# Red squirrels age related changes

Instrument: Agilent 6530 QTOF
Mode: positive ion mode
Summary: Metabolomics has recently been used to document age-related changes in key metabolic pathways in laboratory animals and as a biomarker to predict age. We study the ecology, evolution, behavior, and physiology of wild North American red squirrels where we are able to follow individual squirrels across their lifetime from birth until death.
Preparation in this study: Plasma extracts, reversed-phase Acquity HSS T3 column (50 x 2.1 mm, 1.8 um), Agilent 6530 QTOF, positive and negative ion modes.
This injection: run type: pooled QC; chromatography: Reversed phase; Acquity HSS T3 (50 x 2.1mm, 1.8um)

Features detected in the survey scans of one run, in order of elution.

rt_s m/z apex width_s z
1162 143.032 2.5e3 77 -
1162 874.577 1.0e4 9 -
1162 874.443 7.3e3 5 2
1162 755.612 5.4e3 13 -
1162 755.831 3.8e3 6 -
1163 999.377 1.3e4 16 -
1163 849.685 1.3e4 11 -
1163 970.792 1.1e4 12 1
1163 874.702 1.0e4 15 -
1163 850.309 7.8e3 14 -
1163 299.163 6.3e3 4 -
1163 850.433 5.3e3 11 -
1163 777.736 4.4e3 9 -
1163 304.230 3.0e3 6 -
1163 875.075 5.1e3 14 -
1163 777.514 3.8e3 8 -
1164 777.627 3.6e3 7 -
1164 971.639 1.3e4 14 -
1164 850.186 1.2e4 15 -
1164 325.234 5.7e3 4 -
1164 850.559 3.4e3 5 -
1164 972.196 2.9e3 4 -
1165 755.721 4.0e3 12 -
1165 665.372 3.2e3 5 1
1165 456.259 1.3e4 5 1
1165 403.213 3.5e3 4 -
1165 421.223 3.2e3 5 -
1166 440.291 1.0e4 5 1
1166 239.095 7.9e3 5 2
1166 263.201 7.7e3 5 1
1166 755.839 3.7e3 9 -
1166 313.093 2.8e3 5 -
1166 523.187 4.4e3 5 1
1166 493.153 3.6e3 5 1
1166 848.559 3.5e3 4 -
1166 492.146 3.0e3 5 -
1166 873.187 2.9e3 6 -
1166 265.178 2.6e3 4 -
1166 483.199 2.3e3 5 -
1167 400.306 7.2e3 6 1
1167 529.315 4.1e3 6 1
1167 406.223 2.4e3 7 -
1168 634.416 8.9e3 6 1
1168 437.195 7.0e3 5 1
1168 529.312 4.9e3 6 1
1168 435.289 2.3e3 6 -
1168 307.156 8.1e3 5 1
1168 997.233 5.7e3 7 -
1168 972.074 3.5e3 4 -
1168 389.198 3.5e3 4 -
1169 997.511 7.7e3 6 -
1169 335.222 5.4e3 6 -
1169 997.942 4.3e3 16 -
1169 357.204 2.9e3 6 -
1169 271.135 2.7e3 5 -
1170 969.634 9.1e3 12 -
1170 847.939 8.5e3 13 -
1170 997.520 7.1e3 15 -
1170 848.568 6.0e3 4 -
1170 997.800 5.6e3 14 -
1170 873.201 4.5e3 6 -
1170 873.460 2.3e3 6 -
1170 997.659 7.2e3 14 -
1170 848.553 5.7e3 11 -
1170 873.077 5.6e3 8 -
1171 969.499 1.4e4 13 -
1171 293.209 4.1e3 5 -
1171 331.189 1.2e4 5 1
1171 848.311 1.0e4 14 -
1171 309.206 7.8e3 5 1
1171 872.950 6.0e3 12 -
1171 872.826 5.8e3 7 2
1171 872.700 4.6e3 6 -
1171 755.609 3.4e3 4 -
1172 847.927 9.4e3 4 2
1172 968.791 7.2e3 10 1
1172 970.063 2.7e3 6 -
1172 848.066 1.1e4 15 -
1172 235.167 3.4e3 6 -
1173 848.189 1.3e4 14 -
1173 874.957 3.4e3 8 -
1173 754.051 3.3e3 5 -
1174 753.948 4.1e3 10 -
1174 534.318 4.9e3 6 1
1174 850.427 2.4e3 6 -
1175 512.336 9.6e3 5 1
1175 873.322 2.5e3 9 -
1175 338.266 6.6e3 5 -
1176 971.642 4.5e3 9 -
1176 359.218 4.4e3 5 1
1176 874.574 4.1e3 4 -
1176 458.348 3.4e3 5 -
1177 289.179 2.5e3 6 -
1178 847.919 5.4e3 4 -
1178 303.157 1.3e4 5 1
1178 263.166 3.3e3 5 -
1178 754.063 2.5e3 9 -
1179 265.178 2.7e3 14 -
1180 289.182 2.4e3 6 -
1180 435.200 3.3e3 5 -
